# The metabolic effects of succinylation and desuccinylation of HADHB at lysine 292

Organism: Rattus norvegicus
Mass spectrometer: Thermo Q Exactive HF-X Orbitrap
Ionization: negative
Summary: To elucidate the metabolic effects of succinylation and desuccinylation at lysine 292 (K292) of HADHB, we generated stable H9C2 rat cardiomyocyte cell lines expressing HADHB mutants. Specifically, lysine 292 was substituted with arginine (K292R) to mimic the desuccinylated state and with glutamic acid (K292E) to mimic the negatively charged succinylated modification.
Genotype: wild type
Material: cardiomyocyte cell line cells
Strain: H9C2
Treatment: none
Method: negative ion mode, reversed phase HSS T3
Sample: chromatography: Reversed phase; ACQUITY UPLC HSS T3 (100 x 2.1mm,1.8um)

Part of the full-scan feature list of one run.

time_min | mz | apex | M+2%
6.91 | 343.285 | 2.5e6 | -
6.91 | 570.285 | 1.3e6 | -
6.91 | 97.040 | 1.0e6 | -
6.91 | 179.034 | 8.1e5 | -
6.91 | 760.518 | 7.5e5 | -
6.91 | 109.083 | 5.6e5 | -
6.92 | 107.035 | 3.9e6 | -
6.92 | 506.324 | 2.2e6 | -
6.92 | 567.532 | 2.1e6 | -
6.92 | 355.284 | 1.1e6 | -
6.92 | 323.221 | 1.0e6 | -
6.92 | 834.526 | 7.7e5 | -
6.92 | 395.288 | 7.2e5 | -
6.93 | 343.170 | 5.7e6 | -
6.93 | 379.314 | 3.1e6 | -
6.93 | 409.022 | 3.1e6 | 57
6.93 | 357.012 | 2.7e6 | -
6.93 | 325.239 | 2.4e6 | -
6.93 | 510.997 | 2.2e6 | -
6.93 | 776.551 | 2.0e6 | -
6.93 | 380.319 | 1.9e6 | -
6.93 | 377.039 | 1.6e6 | -
6.93 | 393.336 | 1.6e6 | -
6.93 | 409.271 | 1.5e6 | -
6.93 | 250.180 | 1.4e6 | -
6.93 | 239.164 | 1.1e6 | -
6.93 | 358.014 | 1.1e6 | -
6.93 | 99.008 | 9.5e5 | -
6.93 | 305.210 | 9.0e5 | -
6.93 | 93.260 | 8.4e5 | -
6.95 | 433.064 | 6.6e6 | 30
6.95 | 307.121 | 2.8e6 | -
6.95 | 275.167 | 9.5e5 | -
6.95 | 571.287 | 7.1e5 | -
6.95 | 109.070 | 6.5e5 | -
6.95 | 126.060 | 6.4e5 | -
6.95 | 93.263 | 5.5e5 | -
6.96 | 251.059 | 4.0e6 | -
6.96 | 280.090 | 3.6e6 | -
6.96 | 277.145 | 3.2e6 | -
6.96 | 463.283 | 1.6e6 | -
6.96 | 332.165 | 1.6e6 | -
6.96 | 281.086 | 1.6e6 | -
6.96 | 331.097 | 1.4e6 | -
6.96 | 725.525 | 8.0e5 | -
6.96 | 334.205 | 8.0e5 | -
6.96 | 136.963 | 7.7e5 | -
6.97 | 230.154 | 4.8e6 | -
6.97 | 284.221 | 2.2e6 | -
6.97 | 129.018 | 1.9e6 | -
6.97 | 174.014 | 1.9e6 | -
6.97 | 348.899 | 1.3e6 | -
6.97 | 194.988 | 1.1e6 | -
6.97 | 439.302 | 1.1e6 | -
6.97 | 138.889 | 8.7e5 | -
6.97 | 143.034 | 7.8e5 | -
6.97 | 434.233 | 7.6e5 | -
6.97 | 352.894 | 7.4e5 | -
6.98 | 300.199 | 3.6e6 | -
6.98 | 132.899 | 3.3e6 | -
6.98 | 137.891 | 2.9e6 | -
6.98 | 333.219 | 1.6e6 | -
6.98 | 357.077 | 1.5e6 | -
6.98 | 555.273 | 1.4e6 | -
6.98 | 337.132 | 1.1e6 | -
6.98 | 617.083 | 1.1e6 | -
6.98 | 283.110 | 5.9e5 | -
6.98 | 761.589 | 5.8e5 | -
7.00 | 432.278 | 1.9e6 | -
7.00 | 133.013 | 1.0e6 | -
7.00 | 411.151 | 8.5e5 | -
7.00 | 160.943 | 6.9e5 | -
7.01 | 280.983 | 2.8e6 | -
7.01 | 466.294 | 1.9e6 | -
7.01 | 339.254 | 1.0e6 | -
7.01 | 435.286 | 5.3e5 | -
7.01 | 788.524 | 4.8e5 | -
7.02 | 329.268 | 2.3e6 | -
7.02 | 527.027 | 2.1e6 | 29
7.02 | 211.170 | 1.9e6 | -
7.02 | 316.935 | 1.0e6 | -
7.02 | 390.268 | 1.0e6 | -
7.02 | 691.103 | 7.7e5 | -
7.02 | 125.023 | 6.0e5 | -
7.03 | 83.024 | 6.5e6 | -
7.03 | 309.278 | 2.7e6 | -
7.03 | 223.170 | 1.8e6 | -
7.03 | 325.311 | 1.3e6 | -
7.03 | 357.301 | 1.1e6 | -
7.03 | 93.000 | 8.9e5 | -
7.03 | 482.305 | 7.8e5 | -
7.03 | 446.309 | 7.7e5 | -
7.03 | 93.008 | 6.8e5 | -
7.03 | 822.531 | 5.5e5 | -
7.03 | 79.956 | 5.4e5 | -
7.03 | 271.192 | 4.9e5 | -
7.05 | 225.062 | 6.4e6 | -
7.05 | 205.159 | 6.0e6 | -
7.05 | 243.195 | 3.8e6 | -
7.05 | 423.073 | 2.9e6 | 49
7.05 | 130.040 | 2.9e6 | -
7.05 | 132.055 | 2.4e6 | -
7.05 | 109.040 | 2.4e6 | -
7.05 | 171.066 | 1.8e6 | -
7.05 | 124.051 | 1.3e6 | -
7.05 | 91.029 | 1.3e6 | -
7.05 | 353.269 | 8.9e5 | -
7.05 | 226.062 | 8.1e5 | -
7.05 | 136.050 | 7.8e5 | -
7.05 | 147.029 | 7.7e5 | -
7.05 | 319.228 | 7.1e5 | -
7.05 | 434.075 | 6.7e5 | -
7.05 | 197.020 | 6.5e5 | -
7.05 | 599.065 | 6.4e5 | -
7.05 | 321.243 | 6.2e5 | -
7.05 | 173.082 | 6.1e5 | -
7.05 | 251.111 | 6.0e5 | -
7.05 | 312.200 | 4.6e5 | -
7.06 | 244.984 | 3.7e6 | -
7.06 | 774.535 | 3.3e6 | -
7.06 | 465.290 | 2.6e6 | -
7.06 | 771.513 | 2.6e6 | -
7.06 | 795.511 | 1.6e6 | -
7.06 | 755.222 | 1.5e6 | -
7.06 | 509.019 | 1.5e6 | -
7.06 | 719.489 | 1.4e6 | -
7.06 | 350.897 | 1.3e6 | -
7.06 | 351.184 | 1.2e6 | -
7.06 | 437.265 | 1.2e6 | -
7.06 | 523.126 | 1.0e6 | -
7.06 | 314.938 | 1.0e6 | -
7.06 | 407.255 | 9.9e5 | -
7.06 | 857.519 | 9.1e5 | -
7.06 | 797.526 | 8.8e5 | -
7.06 | 287.223 | 7.9e5 | -
7.06 | 649.091 | 7.3e5 | -
7.06 | 351.219 | 6.5e5 | -
7.06 | 190.947 | 5.6e5 | -
7.06 | 291.197 | 5.5e5 | -
7.06 | 554.284 | 5.4e5 | -
7.06 | 415.034 | 5.1e5 | -
7.07 | 106.980 | 5.2e6 | -
7.07 | 483.274 | 5.0e6 | -
7.07 | 156.943 | 2.5e6 | -
7.07 | 481.256 | 2.3e6 | -
7.07 | 180.989 | 2.0e6 | -
7.07 | 118.040 | 1.9e6 | -
7.07 | 259.191 | 1.8e6 | -
7.07 | 528.269 | 1.2e6 | -
7.07 | 350.216 | 1.2e6 | -
7.07 | 372.160 | 1.1e6 | -
7.07 | 331.203 | 9.9e5 | -
7.07 | 601.053 | 9.6e5 | -
7.07 | 507.273 | 9.5e5 | -
7.07 | 360.220 | 9.4e5 | -
7.07 | 511.301 | 9.3e5 | -
7.07 | 411.038 | 9.3e5 | -
7.07 | 559.036 | 7.7e5 | -
7.07 | 443.294 | 7.4e5 | -
7.07 | 184.062 | 7.4e5 | -
7.07 | 307.158 | 6.8e5 | -
7.07 | 305.176 | 5.6e5 | -
7.07 | 651.084 | 5.0e5 | -
7.07 | 446.998 | 4.6e5 | -
7.08 | 159.938 | 5.2e6 | -
7.08 | 257.211 | 3.6e6 | -
7.08 | 344.978 | 2.9e6 | -
7.08 | 135.970 | 2.3e6 | -
7.08 | 183.004 | 1.7e6 | -
7.08 | 103.002 | 1.6e6 | -
7.08 | 121.051 | 1.5e6 | -
7.08 | 160.936 | 1.3e6 | -
7.08 | 107.984 | 1.3e6 | -
7.08 | 311.202 | 1.2e6 | -
7.08 | 467.302 | 9.7e5 | -
7.08 | 230.986 | 7.4e5 | -
7.08 | 122.975 | 7.2e5 | -
7.08 | 139.944 | 7.1e5 | -
7.08 | 185.081 | 5.9e5 | -
7.08 | 297.206 | 5.3e5 | -
7.08 | 96.008 | 5.2e5 | -
7.10 | 314.252 | 2.0e6 | -
7.10 | 345.209 | 2.0e6 | -
7.10 | 381.140 | 1.5e6 | -
7.10 | 309.243 | 1.4e6 | -
7.10 | 463.278 | 1.4e6 | -
7.10 | 372.303 | 8.6e5 | -
7.10 | 282.994 | 7.9e5 | -
7.10 | 506.049 | 7.8e5 | -
7.10 | 276.159 | 6.9e5 | -
7.10 | 435.127 | 6.7e5 | -
7.10 | 140.982 | 5.2e5 | -
7.10 | 130.992 | 4.8e5 | -
7.10 | 85.003 | 4.7e5 | -
7.11 | 361.187 | 4.7e6 | 11
7.11 | 263.165 | 3.7e6 | -
7.11 | 477.342 | 3.3e6 | -
7.11 | 449.054 | 3.1e6 | -
7.11 | 157.051 | 1.7e6 | -
7.11 | 505.048 | 1.3e6 | -
